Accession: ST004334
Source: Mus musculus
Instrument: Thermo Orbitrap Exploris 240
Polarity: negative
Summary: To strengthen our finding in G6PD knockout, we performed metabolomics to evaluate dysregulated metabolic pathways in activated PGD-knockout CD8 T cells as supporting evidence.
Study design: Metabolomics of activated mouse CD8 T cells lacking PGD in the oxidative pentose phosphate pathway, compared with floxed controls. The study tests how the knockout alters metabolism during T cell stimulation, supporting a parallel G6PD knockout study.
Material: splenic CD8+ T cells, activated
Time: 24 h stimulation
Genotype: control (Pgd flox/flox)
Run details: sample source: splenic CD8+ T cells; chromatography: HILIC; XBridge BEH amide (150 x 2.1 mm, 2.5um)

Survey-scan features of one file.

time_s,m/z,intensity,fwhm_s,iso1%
823,281.979,3.2e5,7,-
823,202.079,2.0e5,12,13
823,227.692,1.3e5,14,-
823,488.877,1.3e5,9,-
823,288.997,9.0e4,11,-
823,293.486,8.8e4,7,30
823,379.954,8.1e4,7,-
823,306.961,8.0e4,13,-
823,336.994,7.1e4,20,-
823,403.554,7.0e4,7,25
823,294.928,6.2e4,9,-
823,344.915,4.8e4,7,-
823,586.855,4.3e4,8,-
824,333.029,6.2e5,7,21
824,263.475,4.0e5,8,33
824,217.003,4.0e5,11,6
824,305.069,3.3e5,7,23
824,523.057,3.1e5,8,17
824,578.978,2.8e5,8,15
824,334.026,2.8e5,7,26
824,312.464,2.3e5,7,26
824,587.979,2.1e5,8,31
824,541.021,1.6e5,8,22
824,198.918,1.5e5,19,-
824,701.943,1.5e5,8,23
824,485.994,1.4e5,9,-
824,672.059,1.3e5,7,27
824,275.018,1.3e5,7,-
824,765.042,1.3e5,7,-
824,709.122,1.2e5,7,-
824,174.992,1.2e5,11,-
824,742.069,1.1e5,7,28
824,227.690,1.0e5,5,-
824,252.491,1.0e5,8,-
824,527.970,9.5e4,9,27
824,254.959,9.4e4,9,-
824,586.527,8.9e4,5,51
824,178.884,8.0e4,8,-
824,319.044,7.9e4,7,-
824,625.934,7.6e4,7,40
824,484.992,7.5e4,8,-
824,493.494,7.5e4,5,-
824,194.942,7.3e4,9,-
824,671.057,7.1e4,7,-
824,767.037,6.9e4,5,-
824,676.955,6.7e4,5,-
824,227.694,5.7e4,19,-
824,487.992,5.3e4,9,-
824,516.973,5.2e4,5,47
824,176.932,4.9e4,9,-
824,264.474,4.8e4,7,-
824,176.941,4.7e4,9,-
824,625.950,4.6e4,8,-
824,236.948,4.3e4,8,-
824,246.939,3.9e4,13,-
824,184.955,3.8e4,11,-
825,356.998,2.8e5,9,7
825,197.895,1.9e5,12,12
825,266.020,1.3e5,8,-
825,436.965,8.8e4,8,-
825,194.953,7.3e4,9,-
825,240.977,5.6e4,7,-
825,198.893,4.9e4,12,-
825,454.975,4.3e4,11,-
825,534.943,4.0e4,5,-
825,439.085,3.8e4,11,-
825,338.005,3.7e4,8,-
826,168.043,5.9e5,8,-
826,580.939,2.4e5,7,27
826,201.026,1.4e5,72,14
826,442.016,1.4e5,14,32
826,300.950,1.1e5,7,42
826,194.901,8.3e4,12,-
826,368.998,6.3e4,8,-
826,80.963,3.8e4,11,-
828,251.962,1.9e5,7,29
828,512.823,1.1e5,16,-
828,564.952,7.9e4,8,37
828,184.038,6.5e4,8,-
828,289.116,6.2e4,7,-
828,341.107,5.7e4,10,-
828,504.943,4.8e4,7,50
828,678.916,4.1e4,5,-
829,402.010,2.6e5,7,26
829,252.005,1.1e5,7,-
829,579.955,7.6e4,7,-
829,281.480,6.8e4,9,-
829,414.845,5.9e4,19,-
831,94.981,7.5e5,7,-
831,123.902,5.3e5,27,-
831,225.099,3.7e5,6,8
831,154.028,2.8e5,7,-
831,125.900,2.6e5,13,-
831,432.856,3.6e4,19,-
832,521.983,2.6e5,9,28
832,237.989,1.5e5,8,-
832,293.176,3.7e4,55,-
834,334.880,3.1e5,12,5
834,394.845,7.2e4,9,-
834,271.473,3.6e4,8,39
